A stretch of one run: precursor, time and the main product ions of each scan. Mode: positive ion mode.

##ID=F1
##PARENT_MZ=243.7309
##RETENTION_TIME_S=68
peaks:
183.032 / 100
167.024 / 27
184.071 / 12
164.999 / 7
141.139 / 5
134.987 / 2
168.066 / 2

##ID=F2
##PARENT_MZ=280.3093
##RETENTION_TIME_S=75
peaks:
180.031 / 100
182.048 / 11
153.066 / 10
181.029 / 5
148.032 / 4
252.104 / 4
262.135 / 3
120.042 / 3
248.097 / 3
154.020 / 3
249.100 / 2

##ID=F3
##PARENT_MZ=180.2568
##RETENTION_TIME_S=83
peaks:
159.895 / 100
120.038 / 77
153.002 / 68
123.075 / 65
158.954 / 52
148.001 / 48
149.022 / 15
161.896 / 14
164.959 / 13
160.991 / 13
145.990 / 9
117.106 / 9
103.049 / 9
134.950 / 9
159.123 / 8

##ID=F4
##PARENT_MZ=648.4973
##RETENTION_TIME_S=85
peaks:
391.916 / 100
392.902 / 27
364.926 / 18
334.973 / 17
333.927 / 9
363.023 / 8
520.049 / 7
362.019 / 6
311.960 / 6
488.967 / 5
566.867 / 5
585.156 / 5
393.976 / 5
637.368 / 4
509.931 / 4
600.654 / 4
609.796 / 4
309.014 / 4
391.029 / 4
321.900 / 4
307.944 / 4
520.848 / 4
518.933 / 4
351.939 / 3
360.897 / 3
631.041 / 3
550.980 / 3
330.928 / 3
522.037 / 3
310.945 / 3
312.981 / 3
335.979 / 3
603.026 / 3
331.978 / 3
443.079 / 3
617.132 / 3

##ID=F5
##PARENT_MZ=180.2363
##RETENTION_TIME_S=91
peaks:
159.968 / 100
120.114 / 60
161.018 / 47
152.983 / 35
137.048 / 32
147.971 / 26
158.946 / 23
118.053 / 13
133.928 / 13
134.865 / 12
161.911 / 12
136.084 / 10

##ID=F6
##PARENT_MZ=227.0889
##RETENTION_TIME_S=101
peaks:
183.037 / 100
209.143 / 40
207.048 / 33
166.979 / 14
197.060 / 12
141.031 / 11
207.976 / 9
164.996 / 9
139.022 / 8
215.866 / 8
184.011 / 7
165.957 / 7
125.992 / 7
195.107 / 6
148.901 / 5
201.889 / 5
114.116 / 5
111.084 / 5
181.016 / 5
113.103 / 4
171.053 / 4
153.928 / 3
177.053 / 3

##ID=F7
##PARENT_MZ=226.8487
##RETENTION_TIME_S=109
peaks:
183.070 / 100
207.129 / 30
209.047 / 16
207.889 / 7
181.072 / 7
165.041 / 5
194.084 / 4
189.087 / 3
165.995 / 3
141.051 / 3
185.117 / 2
150.966 / 2
209.221 / 2
192.969 / 2

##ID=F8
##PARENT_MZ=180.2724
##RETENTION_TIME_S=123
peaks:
159.968 / 100
153.033 / 83
120.054 / 45
151.083 / 31
160.942 / 31
158.946 / 29
147.992 / 25
122.991 / 20
163.834 / 17
146.959 / 15
118.115 / 10

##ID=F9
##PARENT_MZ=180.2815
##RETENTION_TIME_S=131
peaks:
120.023 / 100
159.885 / 91
158.982 / 73
155.961 / 59
152.019 / 55
148.000 / 49
152.975 / 47
146.991 / 38
150.044 / 37
154.928 / 34
160.928 / 29
163.834 / 18
151.053 / 15

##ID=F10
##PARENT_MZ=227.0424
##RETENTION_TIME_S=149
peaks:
183.040 / 100
209.038 / 28
164.999 / 25
207.058 / 14
181.023 / 11
137.005 / 6
179.110 / 6
152.980 / 6
224.894 / 5
167.078 / 5
140.969 / 5
208.004 / 4
132.959 / 4
149.084 / 3
157.007 / 3
151.026 / 3
166.111 / 3
199.022 / 3
225.182 / 3
111.022 / 3
211.943 / 2
138.866 / 2
194.915 / 2

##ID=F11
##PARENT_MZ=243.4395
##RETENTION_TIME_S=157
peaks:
210.993 / 100
183.025 / 54
169.036 / 26
167.060 / 5
180.961 / 4
212.027 / 3
184.008 / 3
181.971 / 3
141.052 / 2
225.046 / 2
165.028 / 2

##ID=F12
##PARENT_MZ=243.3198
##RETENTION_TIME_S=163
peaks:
211.013 / 100
183.039 / 27
169.023 / 22
181.022 / 18
167.066 / 4
223.009 / 3
211.995 / 3

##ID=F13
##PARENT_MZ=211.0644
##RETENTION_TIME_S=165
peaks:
168.987 / 100
167.048 / 19
193.022 / 18
190.923 / 10
141.018 / 8
154.990 / 6
166.090 / 5
180.908 / 5
178.979 / 5
164.951 / 5
151.002 / 5
123.113 / 4
156.960 / 4
125.047 / 4
107.019 / 3
137.915 / 3
177.090 / 3
201.803 / 3
120.989 / 2
149.181 / 2
169.959 / 2
191.963 / 2

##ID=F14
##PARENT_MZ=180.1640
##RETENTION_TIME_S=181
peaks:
160.082 / 100
159.815 / 69
153.052 / 54
177.951 / 52
149.991 / 45
158.825 / 43
161.897 / 41
160.813 / 29
120.038 / 25
161.036 / 24
155.808 / 21
134.928 / 19
156.120 / 18
136.084 / 17

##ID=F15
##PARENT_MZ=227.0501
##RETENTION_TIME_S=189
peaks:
183.023 / 100
209.097 / 31
207.043 / 21
208.890 / 15
164.988 / 12
180.938 / 10
124.985 / 7
189.096 / 6
166.948 / 6
190.873 / 6
167.161 / 5
218.897 / 5
192.965 / 5
179.121 / 5
185.011 / 5
191.117 / 4
208.117 / 4
140.976 / 4
151.079 / 4
111.081 / 4
224.811 / 4
113.022 / 3
202.993 / 3
139.018 / 3
224.995 / 3
161.115 / 3
147.080 / 3
207.230 / 3

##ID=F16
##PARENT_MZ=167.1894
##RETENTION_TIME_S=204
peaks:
109.053 / 100
120.991 / 96
123.974 / 36
137.051 / 33
132.985 / 7

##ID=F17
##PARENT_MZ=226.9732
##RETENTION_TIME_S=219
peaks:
167.027 / 100
165.023 / 67
183.069 / 46
209.037 / 38
179.007 / 27
153.005 / 8
180.989 / 8
141.024 / 5
207.965 / 5
191.063 / 4
139.004 / 3
165.964 / 3
168.047 / 3
184.951 / 3
207.122 / 2
137.052 / 2

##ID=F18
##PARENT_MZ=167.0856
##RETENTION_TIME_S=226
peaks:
160.189 / 100
138.146 / 33
132.897 / 32
108.990 / 28
124.990 / 17
142.986 / 9
134.048 / 8

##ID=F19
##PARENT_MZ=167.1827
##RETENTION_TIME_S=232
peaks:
133.040 / 100

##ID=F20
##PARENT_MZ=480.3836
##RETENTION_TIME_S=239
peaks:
167.058 / 100
209.010 / 96
227.079 / 66
472.085 / 32
367.052 / 31
463.055 / 23
471.000 / 20
472.572 / 15
210.046 / 13
168.096 / 12
349.013 / 11
358.019 / 10
368.072 / 7
445.115 / 7
470.557 / 7
410.970 / 6
462.071 / 6
464.075 / 6
345.040 / 5
471.568 / 5
457.470 / 5
227.991 / 5
446.093 / 5
208.060 / 5
402.989 / 4
359.072 / 4
465.056 / 4
446.981 / 3

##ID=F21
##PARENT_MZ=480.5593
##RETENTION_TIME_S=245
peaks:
209.024 / 100
167.060 / 100
472.076 / 54
227.064 / 54
463.080 / 32
471.025 / 31
463.567 / 22
367.041 / 21
464.059 / 19
471.560 / 17
358.029 / 16
168.105 / 12
473.064 / 12
454.084 / 11
455.098 / 10
208.109 / 9
210.005 / 9
349.030 / 7
470.080 / 7
368.080 / 6
461.989 / 5
228.032 / 5
457.524 / 5
445.060 / 4
447.144 / 4
357.780 / 4
458.024 / 4
454.544 / 4
446.030 / 3
366.075 / 3
462.482 / 3

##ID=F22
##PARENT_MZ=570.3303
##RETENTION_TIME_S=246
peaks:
552.004 / 100
534.006 / 58
507.957 / 39
535.988 / 31
552.947 / 23
553.973 / 21
534.966 / 19
550.991 / 14
506.074 / 13
509.030 / 11
552.524 / 9
489.980 / 9
524.935 / 7
490.937 / 6
506.975 / 5
553.135 / 5
533.471 / 5
488.043 / 4
532.959 / 3
489.054 / 3
343.981 / 3
325.975 / 3
523.984 / 3
509.897 / 3
463.049 / 2
527.500 / 2
480.056 / 2

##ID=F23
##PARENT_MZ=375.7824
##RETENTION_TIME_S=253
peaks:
167.059 / 100
209.028 / 32
346.049 / 18
168.047 / 14
208.049 / 13
210.007 / 9
206.984 / 5
169.072 / 3
345.057 / 3
315.992 / 3
166.117 / 3
108.959 / 2

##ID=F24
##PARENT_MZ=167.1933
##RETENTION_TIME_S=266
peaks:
137.929 / 100
147.022 / 67
121.053 / 21
138.127 / 16

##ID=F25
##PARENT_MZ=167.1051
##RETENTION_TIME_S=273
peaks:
138.064 / 100
147.096 / 64
151.178 / 62
150.053 / 51
132.994 / 48
148.835 / 45
135.053 / 42

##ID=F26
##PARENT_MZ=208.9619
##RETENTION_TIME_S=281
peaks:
166.975 / 100
189.125 / 37
149.101 / 24
172.991 / 21
165.025 / 16
147.012 / 15
152.976 / 14
167.998 / 11
191.077 / 10
121.138 / 10
180.978 / 8
179.017 / 6
159.178 / 6
171.147 / 6
136.928 / 5
135.178 / 5

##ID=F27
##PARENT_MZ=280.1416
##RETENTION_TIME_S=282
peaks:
180.027 / 100
246.994 / 16
182.014 / 14
248.066 / 12
262.016 / 11
250.162 / 11
266.980 / 10
249.051 / 10
136.999 / 9
148.060 / 7
234.027 / 7
154.048 / 7
260.089 / 6
261.016 / 6
136.094 / 5
230.001 / 5
252.135 / 5
258.067 / 5
207.074 / 5
119.942 / 4
124.094 / 4
262.987 / 4
152.918 / 4
231.113 / 4
264.962 / 3
163.183 / 3
181.098 / 3
176.006 / 3
197.022 / 3
184.236 / 3
238.007 / 3
150.033 / 3
109.093 / 3
121.111 / 3
119.033 / 3
220.014 / 3

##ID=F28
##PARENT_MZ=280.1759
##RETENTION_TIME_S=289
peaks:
180.012 / 100
261.113 / 26
182.002 / 20
153.010 / 15
219.106 / 13
248.057 / 9
191.062 / 8
260.090 / 8
249.093 / 8
262.145 / 8
252.077 / 7
153.998 / 7
231.054 / 7
207.027 / 6
119.984 / 6
247.051 / 5
230.063 / 5
184.055 / 4
220.986 / 4
243.036 / 4
148.028 / 4
206.095 / 4
201.045 / 3
159.147 / 3
125.068 / 3
149.910 / 3
188.032 / 3
197.107 / 3
235.946 / 3
264.966 / 3
257.991 / 3
195.940 / 3
137.025 / 3
237.988 / 3
220.100 / 3
218.082 / 2

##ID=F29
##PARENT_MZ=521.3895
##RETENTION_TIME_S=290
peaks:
504.207 / 100
503.220 / 74
505.194 / 21
232.102 / 13
375.142 / 11
214.115 / 9
290.113 / 6
486.095 / 6
165.116 / 6
215.021 / 4
392.191 / 4
221.139 / 4
506.155 / 4
502.226 / 4
283.079 / 3
357.109 / 3
368.122 / 3
485.187 / 3
233.120 / 2
487.204 / 2
272.032 / 2

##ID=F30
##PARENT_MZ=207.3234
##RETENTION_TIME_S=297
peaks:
187.022 / 100
189.177 / 79
191.804 / 73
205.021 / 56
153.929 / 54
176.991 / 47
187.990 / 39
133.053 / 36

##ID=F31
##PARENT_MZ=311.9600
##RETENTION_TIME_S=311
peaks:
292.050 / 100
293.080 / 41
165.032 / 32
275.066 / 26
274.014 / 24
163.030 / 17
310.022 / 16
294.068 / 15
295.086 / 14
176.987 / 11
164.001 / 9
162.053 / 8
218.001 / 8
267.983 / 7
278.925 / 7
232.030 / 7
144.989 / 7
167.121 / 7
150.059 / 6
262.004 / 6
238.250 / 6
147.026 / 6
107.099 / 5
279.163 / 5
309.804 / 5
253.976 / 5
239.977 / 5
249.984 / 5
201.135 / 5
211.019 / 5
220.149 / 5
188.060 / 5
282.199 / 5
256.052 / 5
177.919 / 4
277.012 / 4

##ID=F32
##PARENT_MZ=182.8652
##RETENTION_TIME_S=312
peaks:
139.117 / 100
123.063 / 97
147.084 / 87
148.991 / 74
152.959 / 64
121.022 / 63
112.115 / 42
151.178 / 40
159.834 / 35
149.991 / 32
168.834 / 21
131.928 / 20

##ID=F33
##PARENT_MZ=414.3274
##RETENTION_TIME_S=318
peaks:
250.950 / 100
251.932 / 13
371.050 / 13
384.018 / 6
234.965 / 4
372.059 / 3
341.080 / 3
369.015 / 2
252.941 / 2
356.022 / 2
383.045 / 2

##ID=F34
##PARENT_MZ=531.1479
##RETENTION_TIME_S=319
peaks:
402.993 / 100
403.996 / 39
373.047 / 13
371.936 / 10
370.963 / 6
500.119 / 6
501.105 / 4
405.039 / 4
494.132 / 4
493.237 / 4
374.024 / 4
277.049 / 3
402.049 / 3
416.961 / 3
484.175 / 3
345.003 / 3
501.964 / 3
343.002 / 2
163.110 / 2
310.078 / 2
456.154 / 2
304.946 / 2
402.490 / 2
502.680 / 2
449.929 / 2
398.964 / 2

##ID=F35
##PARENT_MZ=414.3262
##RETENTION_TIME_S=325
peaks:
250.916 / 100
395.052 / 78
397.192 / 65
396.145 / 55
368.022 / 26
385.131 / 26
398.131 / 25
383.150 / 24
256.952 / 18
382.128 / 17
341.312 / 17
378.053 / 16
273.102 / 15
367.208 / 15
368.249 / 15
394.087 / 15
396.298 / 15
384.116 / 14
379.246 / 13
259.084 / 13
285.073 / 13
412.275 / 11
370.101 / 11
369.085 / 11
366.035 / 11
378.202 / 10
240.053 / 10
372.089 / 10
386.037 / 10
251.968 / 10
242.145 / 10
301.041 / 10
238.016 / 9
223.072 / 9
403.435 / 9
255.129 / 9

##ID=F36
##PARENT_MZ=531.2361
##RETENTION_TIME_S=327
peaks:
402.959 / 100
403.948 / 33
512.175 / 27
486.201 / 25
376.129 / 24
372.977 / 23
229.115 / 22
513.125 / 22
514.211 / 20
500.117 / 16
371.946 / 16
468.992 / 12
477.134 / 11
442.050 / 11
349.103 / 11
302.140 / 11
373.990 / 10
484.040 / 9
511.166 / 9
493.274 / 9
459.159 / 9
416.090 / 8
489.159 / 8
230.129 / 8
207.058 / 8
470.195 / 8
400.036 / 8
500.897 / 8
375.105 / 8
520.454 / 7
472.131 / 7
523.478 / 7
440.088 / 7
351.126 / 7
399.137 / 7
496.133 / 7

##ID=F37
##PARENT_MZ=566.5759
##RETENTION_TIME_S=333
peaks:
530.161 / 100
548.152 / 89
531.187 / 50
512.193 / 32
292.037 / 32
549.170 / 22
547.229 / 16
529.622 / 15
513.249 / 14
512.843 / 12
293.026 / 12
275.141 / 12
274.047 / 12
529.059 / 9
548.735 / 7
511.708 / 6
276.048 / 6
495.155 / 5
511.158 / 5
548.433 / 5
550.606 / 5
258.022 / 4
532.897 / 4
514.307 / 4
532.117 / 3
256.086 / 3
327.960 / 3
549.692 / 3
550.193 / 3
475.738 / 3
494.943 / 3
328.117 / 3
510.942 / 3
429.263 / 3
437.244 / 2
491.306 / 2

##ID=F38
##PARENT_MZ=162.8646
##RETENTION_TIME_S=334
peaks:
119.097 / 100

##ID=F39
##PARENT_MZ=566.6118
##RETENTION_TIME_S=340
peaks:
548.140 / 100
530.170 / 70
547.075 / 69
549.125 / 53
207.039 / 35
531.207 / 30
512.169 / 27
547.756 / 26
528.999 / 19
529.167 / 18
513.057 / 18
549.896 / 18
535.133 / 16
339.102 / 15
550.211 / 15
521.007 / 14
548.360 / 14
495.209 / 14
504.077 / 13
505.194 / 12
454.115 / 12
281.156 / 11
508.346 / 11
522.058 / 11
536.641 / 11
519.108 / 11
383.913 / 11
511.249 / 11
453.142 / 10
357.100 / 10
464.168 / 10
292.161 / 9
438.102 / 9
503.029 / 9
507.979 / 9
489.491 / 9

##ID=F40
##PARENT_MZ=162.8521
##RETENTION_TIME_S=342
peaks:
119.107 / 100
118.839 / 37
142.951 / 32
153.928 / 19
105.073 / 12

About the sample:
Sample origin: Fungi
Mass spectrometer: amaZon X
Study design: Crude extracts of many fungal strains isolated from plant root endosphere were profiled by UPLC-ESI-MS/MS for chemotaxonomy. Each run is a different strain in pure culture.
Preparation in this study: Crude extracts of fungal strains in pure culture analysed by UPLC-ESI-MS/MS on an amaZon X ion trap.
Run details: setting: root endosphere isolate; material: crude extract of pure fungal culture; method: UPLC-ESI-MS/MS, amaZon X
Dataset: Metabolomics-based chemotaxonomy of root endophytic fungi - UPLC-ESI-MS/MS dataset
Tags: Endophytes, Fungi
Accession: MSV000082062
